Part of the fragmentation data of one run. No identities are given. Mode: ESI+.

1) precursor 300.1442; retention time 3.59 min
ms2 = [
    (167.9608, 18),
    (238.0551, 11),
    (240.1594, 14),
    (242.1166, 14),
    (255.2359, 20),
    (256.1008, 16),
    (264.2314, 14),
    (272.2369, 20),
    (282.2762, 71),
    (283.1584, 100)
]

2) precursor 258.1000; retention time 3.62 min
ms2 = [
    (98.9657, 12),
    (126.0258, 8),
    (184.9646, 10),
    (199.0955, 8),
    (212.1002, 12),
    (223.1416, 20),
    (226.0100, 8),
    (230.2556, 9),
    (240.2186, 71),
    (241.1594, 100)
]

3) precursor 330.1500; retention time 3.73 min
ms2 = [
    (85.0383, 10),
    (145.0806, 10),
    (186.1166, 25),
    (207.0914, 100),
    (252.0367, 9),
    (253.1232, 9),
    (271.1108, 96),
    (311.1532, 6),
    (312.3304, 18),
    (313.2390, 18)
]

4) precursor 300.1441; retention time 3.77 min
ms2 = [
    (155.9660, 12),
    (180.1242, 13),
    (199.8786, 9),
    (204.2052, 12),
    (228.1475, 16),
    (258.0943, 12),
    (264.1361, 9),
    (272.2638, 9),
    (282.2817, 53),
    (283.1141, 100)
]

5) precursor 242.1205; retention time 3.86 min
ms2 = [
    (142.1814, 14),
    (168.0457, 14),
    (182.1687, 24),
    (183.1811, 14),
    (196.1170, 24),
    (201.2155, 12),
    (209.0395, 10),
    (214.1792, 17),
    (224.1078, 100),
    (225.0730, 54)
]

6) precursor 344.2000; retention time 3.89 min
ms2 = [
    (102.0907, 19),
    (104.0183, 13),
    (114.0574, 12),
    (183.1762, 14),
    (262.8979, 14),
    (283.2492, 20),
    (284.1931, 17),
    (285.2072, 100),
    (297.1221, 49),
    (302.8900, 14)
]

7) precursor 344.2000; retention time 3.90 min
ms2 = [
    (85.0132, 15),
    (93.9528, 8),
    (241.2356, 9),
    (283.2528, 16),
    (285.1024, 100),
    (286.2128, 13),
    (309.1121, 9),
    (312.1447, 23),
    (326.0378, 21),
    (327.1327, 40)
]

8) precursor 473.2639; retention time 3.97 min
ms2 = [
    (199.1245, 8),
    (353.2368, 8),
    (371.2397, 21),
    (377.2759, 9),
    (413.3322, 13),
    (415.2941, 9),
    (427.3779, 9),
    (437.2751, 44),
    (454.2882, 8),
    (455.3416, 100)
]

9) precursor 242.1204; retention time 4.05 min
ms2 = [
    (150.1458, 17),
    (181.1103, 15),
    (182.1987, 80),
    (183.1751, 22),
    (186.0226, 18),
    (196.0222, 32),
    (200.0444, 25),
    (210.2576, 46),
    (224.2628, 100),
    (225.2206, 50)
]

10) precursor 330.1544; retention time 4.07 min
ms2 = [
    (185.9753, 20),
    (207.0887, 100),
    (258.1648, 14),
    (268.3094, 21),
    (269.2372, 13),
    (271.2037, 9),
    (272.2126, 11),
    (284.2856, 10),
    (312.1414, 23),
    (313.0938, 33)
]

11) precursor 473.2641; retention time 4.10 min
ms2 = [
    (357.2849, 21),
    (371.3085, 38),
    (385.1859, 20),
    (415.2869, 30),
    (437.3471, 42),
    (438.2966, 31),
    (441.4024, 20),
    (454.4879, 25),
    (455.3968, 100),
    (456.3046, 17)
]

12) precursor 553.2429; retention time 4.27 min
ms2 = [
    (137.0901, 5),
    (142.9362, 6),
    (145.0051, 6),
    (164.9129, 6),
    (195.0416, 44),
    (228.0294, 5),
    (254.7246, 6),
    (439.1283, 72),
    (495.1905, 100)
]

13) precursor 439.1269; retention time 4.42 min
ms2 = [
    (164.9849, 2),
    (179.0337, 2),
    (194.9766, 62),
    (283.1346, 7),
    (313.0573, 100),
    (382.9771, 32)
]

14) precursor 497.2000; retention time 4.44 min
ms2 = [
    (181.0260, 23),
    (195.0416, 67),
    (196.0450, 31),
    (197.0461, 24),
    (314.1234, 26),
    (370.1855, 46),
    (371.1880, 49),
    (440.1314, 75),
    (441.1331, 100),
    (497.1965, 89)
]

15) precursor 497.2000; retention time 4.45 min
ms2 = [
    (194.9969, 4),
    (369.1711, 3),
    (370.1826, 10),
    (371.1809, 6),
    (439.1736, 23),
    (440.1412, 100),
    (441.0956, 72)
]

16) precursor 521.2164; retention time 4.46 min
ms2 = [
    (165.0670, 9),
    (347.3645, 81),
    (371.3217, 7),
    (413.9097, 17),
    (447.2540, 10),
    (485.2390, 19),
    (490.7013, 9),
    (502.5011, 67),
    (503.4132, 100),
    (504.3011, 16)
]

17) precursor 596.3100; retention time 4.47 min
ms2 = [
    (283.2131, 3),
    (495.1675, 100),
    (496.1974, 5),
    (497.2036, 3),
    (498.3053, 4),
    (498.9460, 3),
    (528.2684, 12),
    (577.4076, 3),
    (578.3922, 12),
    (579.3881, 5)
]

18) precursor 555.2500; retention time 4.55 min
ms2 = [
    (457.0566, 4),
    (495.0977, 27),
    (496.1156, 99),
    (497.1028, 100),
    (536.3603, 3),
    (537.2893, 5)
]

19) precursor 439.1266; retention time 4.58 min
ms2 = [
    (165.0380, 4),
    (194.9383, 100),
    (244.9557, 2),
    (259.1802, 4),
    (283.0415, 6),
    (313.0589, 74),
    (382.9619, 40),
    (421.2285, 2)
]

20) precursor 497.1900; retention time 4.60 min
ms2 = [
    (181.0260, 14),
    (195.0416, 66),
    (196.0450, 31),
    (197.0461, 27),
    (314.1232, 16),
    (370.1854, 25),
    (371.1880, 37),
    (440.1315, 52),
    (441.1331, 100),
    (497.1963, 76)
]

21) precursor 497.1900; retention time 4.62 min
ms2 = [
    (195.0589, 5),
    (196.0345, 2),
    (370.2265, 9),
    (371.2127, 5),
    (439.1930, 23),
    (440.1754, 100),
    (441.1243, 88)
]

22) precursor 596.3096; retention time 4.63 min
ms2 = [
    (282.9446, 7),
    (327.1293, 14),
    (371.2238, 16),
    (495.1288, 100),
    (498.2523, 8),
    (503.1282, 8),
    (509.1752, 8),
    (560.4236, 10),
    (578.2361, 30),
    (579.1169, 14)
]

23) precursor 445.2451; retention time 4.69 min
ms2 = [
    (313.1615, 7),
    (361.3065, 6),
    (381.4697, 7),
    (385.3380, 9),
    (387.2204, 10),
    (399.3637, 9),
    (401.4574, 12),
    (409.3195, 23),
    (427.2756, 100),
    (429.0194, 73)
]

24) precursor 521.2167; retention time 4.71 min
ms2 = [
    (264.3103, 30),
    (279.1508, 23),
    (303.2938, 15),
    (347.2849, 80),
    (461.0217, 16),
    (467.3750, 16),
    (485.3330, 18),
    (489.4779, 23),
    (502.3590, 100),
    (503.3988, 96)
]

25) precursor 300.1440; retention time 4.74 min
ms2 = [
    (182.0836, 10),
    (183.0645, 25),
    (215.1155, 13),
    (240.1492, 21),
    (241.9706, 18),
    (254.0858, 15),
    (263.7189, 13),
    (265.2322, 23),
    (282.2271, 100),
    (283.2069, 71)
]

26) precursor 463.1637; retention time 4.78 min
ms2 = [
    (188.9253, 4),
    (245.0145, 5),
    (253.0201, 4),
    (274.8910, 31),
    (350.9586, 13),
    (407.0197, 100),
    (408.0528, 3),
    (444.1969, 3),
    (445.2145, 7)
]

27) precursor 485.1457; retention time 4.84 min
ms2 = [
    (365.2798, 8),
    (387.1679, 14),
    (425.3285, 8),
    (427.0655, 8),
    (441.3719, 12),
    (448.3073, 7),
    (449.3384, 11),
    (466.4112, 23),
    (467.3348, 100),
    (468.3935, 41)
]

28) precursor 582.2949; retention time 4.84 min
ms2 = [
    (132.8432, 33),
    (156.1588, 33),
    (293.9736, 32),
    (360.7649, 41),
    (369.9687, 32),
    (439.1294, 73),
    (480.7261, 53),
    (495.1897, 100),
    (516.3045, 31),
    (516.3473, 31)
]

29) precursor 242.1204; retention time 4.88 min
ms2 = [
    (88.0993, 12),
    (128.0869, 13),
    (181.9302, 46),
    (184.0879, 15),
    (196.1612, 13),
    (200.1259, 34),
    (207.0681, 15),
    (213.9930, 29),
    (224.0940, 100),
    (225.2068, 83)
]

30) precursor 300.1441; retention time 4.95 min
ms2 = [
    (168.0566, 14),
    (193.1910, 10),
    (212.2386, 20),
    (226.2549, 7),
    (245.0863, 7),
    (254.2736, 6),
    (255.0928, 8),
    (264.7853, 22),
    (282.2617, 55),
    (283.1145, 100)
]

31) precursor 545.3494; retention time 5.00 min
ms2 = [
    (346.3093, 15),
    (415.3571, 12),
    (425.2237, 16),
    (447.0790, 12),
    (485.2311, 28),
    (487.2458, 24),
    (501.0414, 16),
    (513.4067, 32),
    (527.2732, 100),
    (528.0203, 18)
]

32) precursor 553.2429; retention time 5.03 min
ms2 = [
    (239.2327, 7),
    (327.2368, 7),
    (493.1138, 8),
    (495.1587, 100),
    (509.3795, 6),
    (511.0303, 8),
    (517.5214, 5),
    (534.6158, 11),
    (535.3468, 32),
    (536.3804, 7)
]

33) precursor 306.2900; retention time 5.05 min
ms2 = [
    (138.0417, 11),
    (193.1897, 9),
    (207.2184, 13),
    (243.7760, 10),
    (246.0166, 22),
    (250.1265, 11),
    (251.2048, 8),
    (271.2585, 13),
    (288.1452, 100),
    (289.1754, 69)
]

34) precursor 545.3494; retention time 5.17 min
ms2 = [
    (245.0793, 11),
    (346.0544, 11),
    (415.2607, 13),
    (485.1106, 38),
    (487.3260, 14),
    (501.2979, 23),
    (509.4053, 30),
    (513.4148, 40),
    (527.3118, 100),
    (528.3422, 27)
]

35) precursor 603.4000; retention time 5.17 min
ms2 = [
    (155.0104, 48),
    (189.1628, 10),
    (203.1785, 16),
    (259.2422, 9),
    (269.2260, 59),
    (287.2366, 100),
    (317.0617, 13),
    (361.2732, 44),
    (441.2392, 33),
    (505.3227, 15)
]

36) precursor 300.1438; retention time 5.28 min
ms2 = [
    (109.0839, 11),
    (128.0555, 10),
    (168.0776, 37),
    (212.1724, 10),
    (240.2963, 14),
    (255.2961, 11),
    (264.0320, 22),
    (282.0882, 100),
    (283.0970, 89),
    (283.9620, 22)
]

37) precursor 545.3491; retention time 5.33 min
ms2 = [
    (245.0016, 57),
    (415.2118, 14),
    (419.1178, 93),
    (484.8849, 34),
    (488.9313, 11),
    (509.2249, 22),
    (513.2436, 20),
    (526.3585, 18),
    (527.2665, 100),
    (528.2637, 23)
]

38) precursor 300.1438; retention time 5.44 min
ms2 = [
    (94.9668, 8),
    (197.1609, 9),
    (212.0875, 17),
    (240.1085, 12),
    (241.2192, 10),
    (242.1393, 14),
    (254.1715, 11),
    (264.1529, 8),
    (282.1144, 56),
    (283.1345, 100)
]

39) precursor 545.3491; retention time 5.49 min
ms2 = [
    (429.2408, 12),
    (447.2853, 16),
    (460.5530, 12),
    (481.9891, 13),
    (485.1489, 43),
    (491.2971, 12),
    (501.1746, 24),
    (509.4777, 12),
    (526.3657, 16),
    (527.4020, 100)
]

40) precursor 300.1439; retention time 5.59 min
ms2 = [
    (187.1803, 18),
    (199.2380, 13),
    (200.0385, 13),
    (222.2107, 12),
    (239.9818, 30),
    (241.0691, 16),
    (265.2778, 19),
    (267.1443, 13),
    (282.2064, 100),
    (283.2173, 84)
]

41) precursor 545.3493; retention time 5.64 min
ms2 = [
    (184.0461, 9),
    (283.0110, 12),
    (417.2748, 12),
    (425.1642, 10),
    (429.3594, 9),
    (485.0885, 22),
    (487.0862, 10),
    (509.1886, 34),
    (526.2925, 12),
    (527.3042, 100)
]

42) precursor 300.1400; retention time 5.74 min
ms2 = [
    (90.1078, 13),
    (217.8877, 16),
    (237.1545, 18),
    (240.2163, 16),
    (244.0275, 12),
    (253.0340, 12),
    (254.0508, 20),
    (265.2329, 14),
    (282.1675, 100),
    (283.0565, 96)
]

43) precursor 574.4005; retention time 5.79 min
ms2 = [
    (314.9706, 14),
    (447.3912, 14),
    (455.0643, 39),
    (458.7319, 16),
    (476.3037, 18),
    (515.1648, 23),
    (542.3078, 21),
    (555.3770, 90),
    (556.3804, 100),
    (557.3652, 53)
]

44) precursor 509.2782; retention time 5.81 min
ms2 = [
    (339.2224, 10),
    (395.3759, 3),
    (449.2327, 3),
    (451.1357, 2),
    (453.1940, 32),
    (454.2206, 6),
    (473.2823, 3),
    (490.5809, 5),
    (491.3097, 17),
    (509.2726, 100)
]

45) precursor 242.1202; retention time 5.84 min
ms2 = [
    (139.9404, 10),
    (168.0997, 23),
    (169.1210, 20),
    (182.0382, 100),
    (199.2098, 26),
    (200.2129, 34),
    (201.0426, 14),
    (214.1658, 47),
    (224.1157, 79),
    (225.2452, 42)
]

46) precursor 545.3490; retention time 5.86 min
ms2 = [
    (353.1989, 18),
    (397.4129, 14),
    (409.0132, 17),
    (416.6658, 20),
    (447.1831, 18),
    (484.4601, 15),
    (501.3663, 22),
    (526.7787, 65),
    (527.4551, 100),
    (528.4503, 15)
]

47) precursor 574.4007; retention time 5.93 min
ms2 = [
    (451.2134, 38),
    (452.4119, 49),
    (487.3505, 34),
    (488.3475, 21),
    (514.2860, 16),
    (516.2692, 15),
    (537.4476, 20),
    (555.4128, 69),
    (556.4434, 100),
    (557.4329, 28)
]

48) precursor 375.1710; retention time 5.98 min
ms2 = [
    (263.0467, 44),
    (319.1091, 100),
    (375.1720, 65)
]

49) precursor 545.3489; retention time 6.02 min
ms2 = [
    (187.0072, 29),
    (221.2021, 25),
    (341.1342, 27),
    (484.2171, 31),
    (501.3557, 34),
    (503.3337, 32),
    (506.8628, 32),
    (526.3232, 53),
    (527.2851, 100),
    (536.3417, 43)
]

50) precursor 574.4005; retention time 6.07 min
ms2 = [
    (305.3298, 21),
    (485.1670, 15),
    (489.3654, 15),
    (490.1844, 16),
    (514.3287, 18),
    (539.2966, 17),
    (555.3472, 40),
    (556.4600, 63),
    (557.5001, 37),
    (574.4040, 100)
]

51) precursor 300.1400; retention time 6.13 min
ms2 = [
    (151.1938, 28),
    (165.1107, 25),
    (200.0511, 16),
    (226.1685, 34),
    (240.2112, 30),
    (241.2588, 32),
    (242.0301, 15),
    (243.1129, 36),
    (282.2270, 83),
    (283.2195, 100)
]

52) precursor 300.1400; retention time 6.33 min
ms2 = [
    (170.1389, 19),
    (198.1607, 14),
    (225.9675, 22),
    (243.2043, 26),
    (256.1806, 18),
    (264.2690, 31),
    (265.2514, 16),
    (268.2106, 15),
    (282.1552, 87),
    (283.1074, 100)
]

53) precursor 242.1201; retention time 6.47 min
ms2 = [
    (138.0990, 7),
    (149.0672, 12),
    (154.0739, 20),
    (166.1456, 5),
    (169.1037, 4),
    (196.0130, 11),
    (206.1891, 11),
    (207.2584, 5),
    (224.0663, 100),
    (225.1093, 28)
]

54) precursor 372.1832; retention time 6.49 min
ms2 = [
    (255.2613, 12),
    (269.2947, 29),
    (312.1633, 15),
    (313.2509, 23),
    (314.1667, 22),
    (329.7995, 29),
    (336.1057, 20),
    (354.2791, 67),
    (355.1658, 57),
    (356.0334, 100)
]

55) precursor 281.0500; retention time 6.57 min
ms2 = [
    (127.0781, 12),
    (150.9444, 20),
    (205.1425, 26),
    (206.0811, 14),
    (207.1623, 53),
    (211.2228, 13),
    (245.1973, 17),
    (263.2587, 100),
    (264.1314, 13),
    (266.9216, 11)
]

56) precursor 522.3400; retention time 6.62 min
ms2 = [
    (104.1067, 4),
    (184.0731, 100),
    (185.0767, 38),
    (186.0775, 26),
    (458.4074, 3),
    (486.4016, 3),
    (504.3363, 3),
    (522.3441, 2)
]

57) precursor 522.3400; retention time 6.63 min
ms2 = [
    (183.9955, 80),
    (184.9721, 37),
    (185.9803, 23),
    (457.3782, 3),
    (467.3667, 3),
    (485.3198, 6),
    (486.4105, 4),
    (502.2708, 4),
    (503.2856, 24),
    (504.2407, 100)
]

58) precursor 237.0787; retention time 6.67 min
ms2 = [
    (104.0315, 84),
    (109.1110, 5),
    (123.0556, 6),
    (159.0477, 6),
    (161.0905, 9),
    (171.1225, 5),
    (179.1444, 12),
    (191.1434, 14),
    (218.1529, 12),
    (219.2367, 100)
]

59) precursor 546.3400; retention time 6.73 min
ms2 = [
    (104.1068, 41),
    (105.1100, 12),
    (106.1105, 2),
    (167.9797, 3),
    (184.0732, 100),
    (185.0769, 36),
    (186.0776, 24),
    (485.2045, 2),
    (528.3349, 9),
    (546.3459, 20)
]

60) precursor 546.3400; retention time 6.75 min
ms2 = [
    (184.0180, 30),
    (185.0119, 10),
    (185.9896, 4),
    (485.1548, 4),
    (526.3275, 4),
    (527.3056, 69),
    (528.2698, 100),
    (529.2650, 21)
]

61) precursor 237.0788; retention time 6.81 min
ms2 = [
    (87.0154, 5),
    (104.0467, 27),
    (105.1261, 13),
    (160.2092, 5),
    (177.2133, 5),
    (179.1907, 17),
    (191.1646, 8),
    (209.1148, 9),
    (219.2144, 100),
    (220.1732, 6)
]

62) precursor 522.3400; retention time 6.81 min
ms2 = [
    (184.0044, 27),
    (184.9804, 9),
    (186.0080, 2),
    (502.5224, 3),
    (503.3176, 100),
    (504.2428, 48)
]

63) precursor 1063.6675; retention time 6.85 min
ms2 = [
    (104.1068, 70),
    (184.0732, 100),
    (483.2482, 17),
    (484.2517, 22),
    (485.2543, 12),
    (502.3297, 9),
    (520.3397, 44),
    (526.3292, 8),
    (543.3254, 7),
    (544.3393, 47)
]

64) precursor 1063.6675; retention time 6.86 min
ms2 = [
    (483.1296, 5),
    (484.1373, 8),
    (502.2386, 12),
    (520.2183, 75),
    (526.2368, 11),
    (542.2612, 21),
    (543.2899, 34),
    (544.2219, 100),
    (623.2946, 20),
    (647.3582, 20)
]

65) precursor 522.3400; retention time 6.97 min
ms2 = [
    (104.1067, 45),
    (105.1100, 14),
    (184.0731, 100),
    (185.0768, 40),
    (186.0776, 29),
    (339.2794, 2),
    (461.2050, 2),
    (504.3347, 12),
    (522.3455, 29)
]

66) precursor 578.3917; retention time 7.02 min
ms2 = [
    (147.0239, 17),
    (165.0193, 20),
    (211.0976, 9),
    (279.1619, 15),
    (349.2946, 8),
    (520.2807, 8),
    (541.3816, 17),
    (542.3916, 13),
    (559.4105, 100),
    (560.4174, 51)
]

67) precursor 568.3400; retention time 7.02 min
ms2 = [
    (104.1068, 4),
    (146.9818, 68),
    (184.0733, 5),
    (363.2893, 30),
    (385.2711, 15),
    (509.2635, 100),
    (568.3371, 30)
]

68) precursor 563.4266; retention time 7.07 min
ms2 = [
    (147.0472, 2),
    (247.1670, 13),
    (339.2506, 100),
    (563.4283, 30)
]

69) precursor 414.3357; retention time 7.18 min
ms2 = [
    (301.1405, 1),
    (414.3366, 100)
]

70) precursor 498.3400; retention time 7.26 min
ms2 = [
    (104.1066, 3),
    (184.0731, 100),
    (185.0768, 43),
    (186.0775, 31),
    (480.3344, 3),
    (498.3441, 4)
]

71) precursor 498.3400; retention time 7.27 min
ms2 = [
    (184.0471, 85),
    (185.0403, 39),
    (186.0672, 27),
    (478.3311, 3),
    (479.3429, 27),
    (480.3190, 100)
]

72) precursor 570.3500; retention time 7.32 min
ms2 = [
    (183.9656, 17),
    (371.2097, 7),
    (510.2067, 11),
    (511.1874, 8),
    (552.2761, 100),
    (553.3357, 17)
]

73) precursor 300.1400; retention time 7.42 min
ms2 = [
    (204.1259, 25),
    (239.1865, 21),
    (240.2056, 14),
    (241.0552, 22),
    (243.2737, 15),
    (254.2174, 30),
    (264.3317, 22),
    (280.2540, 14),
    (282.3106, 100),
    (283.2114, 100)
]

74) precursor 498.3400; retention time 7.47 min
ms2 = [
    (104.1067, 41),
    (105.1100, 11),
    (184.0731, 100),
    (185.0767, 36),
    (186.0775, 24),
    (315.2797, 2),
    (479.3318, 3),
    (480.3342, 9),
    (498.3450, 25)
]

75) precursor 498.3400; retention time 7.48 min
ms2 = [
    (104.0529, 7),
    (105.0467, 3),
    (184.0050, 29),
    (185.0034, 9),
    (185.9906, 2),
    (478.4051, 3),
    (479.2800, 100),
    (480.2527, 35)
]

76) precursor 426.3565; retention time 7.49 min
ms2 = [
    (156.9854, 7),
    (241.1419, 7),
    (247.2213, 15),
    (255.1508, 14),
    (265.2568, 31),
    (269.1816, 20),
    (283.1777, 21),
    (297.2208, 20),
    (311.2180, 19),
    (367.2776, 100)
]

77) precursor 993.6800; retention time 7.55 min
ms2 = [
    (104.1068, 65),
    (105.1101, 12),
    (184.0733, 100),
    (185.0770, 19),
    (478.3296, 8),
    (479.3326, 12),
    (480.3353, 8),
    (496.3402, 47),
    (497.3431, 70),
    (498.3455, 47)
]

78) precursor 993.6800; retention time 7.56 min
ms2 = [
    (478.2983, 13),
    (479.2850, 18),
    (480.3016, 10),
    (496.2850, 71),
    (497.2929, 100),
    (498.2694, 64),
    (511.3073, 8),
    (599.3830, 14),
    (600.3666, 30),
    (601.3642, 26)
]

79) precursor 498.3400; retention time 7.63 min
ms2 = [
    (104.1067, 46),
    (105.1100, 16),
    (184.0731, 100),
    (185.0767, 38),
    (186.0775, 29),
    (480.3353, 12),
    (498.3452, 34)
]

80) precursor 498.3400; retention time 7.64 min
ms2 = [
    (104.0456, 6),
    (105.0256, 4),
    (184.0074, 23),
    (185.0172, 10),
    (186.0359, 6),
    (478.3030, 5),
    (479.3250, 36),
    (480.3080, 100)
]

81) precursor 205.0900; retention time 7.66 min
ms2 = [
    (136.0492, 100)
]

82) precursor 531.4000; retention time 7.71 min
ms2 = [
    (104.1067, 49),
    (105.1100, 15),
    (184.0730, 100),
    (185.0767, 36),
    (186.0774, 27),
    (513.3938, 14),
    (531.4041, 66)
]

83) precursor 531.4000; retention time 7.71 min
ms2 = [
    (184.0378, 26),
    (185.0414, 10),
    (186.0142, 6),
    (511.3585, 3),
    (512.3856, 40),
    (513.3723, 100)
]

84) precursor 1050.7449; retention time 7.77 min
ms2 = [
    (104.1067, 56),
    (124.9996, 3),
    (184.0730, 100),
    (258.1095, 3),
    (504.3448, 9),
    (511.3879, 10),
    (522.3550, 52),
    (529.3986, 53)
]

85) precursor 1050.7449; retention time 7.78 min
ms2 = [
    (504.3326, 16),
    (511.3863, 17),
    (522.3326, 100),
    (523.2974, 3),
    (528.4576, 4),
    (529.3588, 100),
    (536.3175, 6),
    (543.3574, 7),
    (625.3964, 26),
    (632.4590, 25)
]

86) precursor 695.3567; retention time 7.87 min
ms2 = [
    (184.0479, 100),
    (447.3708, 16),
    (491.3064, 14),
    (571.0529, 15),
    (575.3267, 13),
    (637.3934, 38),
    (656.6987, 30),
    (658.8085, 23),
    (677.5270, 22),
    (686.8251, 29)
]

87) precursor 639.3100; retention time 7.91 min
ms2 = [
    (337.0237, 3),
    (338.0265, 2),
    (393.0857, 5),
    (394.0895, 7),
    (395.0910, 6),
    (526.1830, 12),
    (527.1856, 28),
    (582.2453, 20),
    (583.2481, 100),
    (639.3116, 16)
]

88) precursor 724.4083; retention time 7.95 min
ms2 = [
    (631.2296, 20),
    (637.1071, 28),
    (638.2714, 100),
    (659.2908, 53),
    (665.3522, 28),
    (666.4879, 37),
    (675.2919, 20),
    (690.4407, 41),
    (706.5153, 46),
    (707.5894, 25)
]

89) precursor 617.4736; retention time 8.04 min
ms2 = [
    (335.1887, 4),
    (337.2085, 100),
    (338.2075, 5),
    (339.2225, 48),
    (532.2798, 18),
    (598.5989, 2),
    (599.4639, 9)
]

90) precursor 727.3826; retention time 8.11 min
ms2 = [
    (220.9650, 3),
    (313.1175, 5),
    (369.1821, 33),
    (376.3944, 3),
    (557.2053, 19),
    (613.2683, 73),
    (641.6459, 3),
    (669.3316, 100),
    (670.3407, 8),
    (727.3879, 6)
]

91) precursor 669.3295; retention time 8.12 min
ms2 = [
    (181.0262, 18),
    (283.1094, 12),
    (313.1201, 30),
    (369.1827, 100),
    (370.1858, 11),
    (557.2070, 51),
    (558.2099, 8),
    (613.2691, 94),
    (614.2733, 19),
    (669.3320, 47)
]

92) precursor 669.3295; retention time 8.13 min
ms2 = [
    (369.1706, 13),
    (557.1642, 12),
    (612.6352, 5),
    (613.2529, 100)
]

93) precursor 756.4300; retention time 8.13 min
ms2 = [
    (369.1827, 14),
    (557.2067, 7),
    (613.2683, 45),
    (614.2729, 10),
    (669.3311, 100),
    (670.3372, 23),
    (756.4378, 15)
]

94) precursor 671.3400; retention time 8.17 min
ms2 = [
    (181.0260, 19),
    (314.1234, 18),
    (369.1825, 49),
    (370.1855, 73),
    (371.1881, 44),
    (558.2098, 36),
    (559.2120, 43),
    (614.2723, 58),
    (615.2748, 100),
    (671.3376, 61)
]

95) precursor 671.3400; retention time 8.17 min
ms2 = [
    (369.1331, 5),
    (370.1267, 6),
    (558.1426, 6),
    (559.1417, 3),
    (613.4669, 18),
    (614.2877, 100),
    (615.1378, 44)
]

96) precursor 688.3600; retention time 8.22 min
ms2 = [
    (184.0730, 100),
    (194.0997, 4),
    (198.0878, 4),
    (202.7789, 5),
    (291.0083, 5),
    (454.4912, 4),
    (464.5173, 6),
    (483.1324, 5),
    (557.1781, 5),
    (671.3446, 6)
]

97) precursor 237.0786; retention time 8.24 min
ms2 = [
    (104.0475, 31),
    (115.0389, 6),
    (137.0466, 20),
    (161.1435, 10),
    (163.1859, 24),
    (177.0724, 25),
    (191.1089, 11),
    (208.1127, 9),
    (219.0939, 100),
    (223.0843, 8)
]

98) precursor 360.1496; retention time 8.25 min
ms2 = [
    (125.9394, 12),
    (218.8643, 11),
    (233.1013, 20),
    (251.1746, 64),
    (264.1036, 16),
    (288.1101, 10),
    (297.1216, 13),
    (310.9781, 100),
    (328.1125, 26),
    (342.9756, 77)
]

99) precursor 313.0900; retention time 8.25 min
ms2 = [
    (207.0320, 30),
    (208.0322, 31),
    (209.0285, 41),
    (224.0271, 34),
    (225.0417, 76),
    (226.0430, 81),
    (227.0391, 100),
    (241.0375, 41),
    (242.0379, 47),
    (243.0341, 57)
]

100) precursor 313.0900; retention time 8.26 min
ms2 = [
    (207.0680, 29),
    (208.1224, 47),
    (209.0406, 68),
    (211.0519, 22),
    (223.0142, 43),
    (224.0882, 45),
    (224.9927, 100),
    (226.1566, 17),
    (227.0447, 22),
    (243.0806, 26)
]

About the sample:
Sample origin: Homo sapiens
Acquired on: LTQ Velos ETD
Study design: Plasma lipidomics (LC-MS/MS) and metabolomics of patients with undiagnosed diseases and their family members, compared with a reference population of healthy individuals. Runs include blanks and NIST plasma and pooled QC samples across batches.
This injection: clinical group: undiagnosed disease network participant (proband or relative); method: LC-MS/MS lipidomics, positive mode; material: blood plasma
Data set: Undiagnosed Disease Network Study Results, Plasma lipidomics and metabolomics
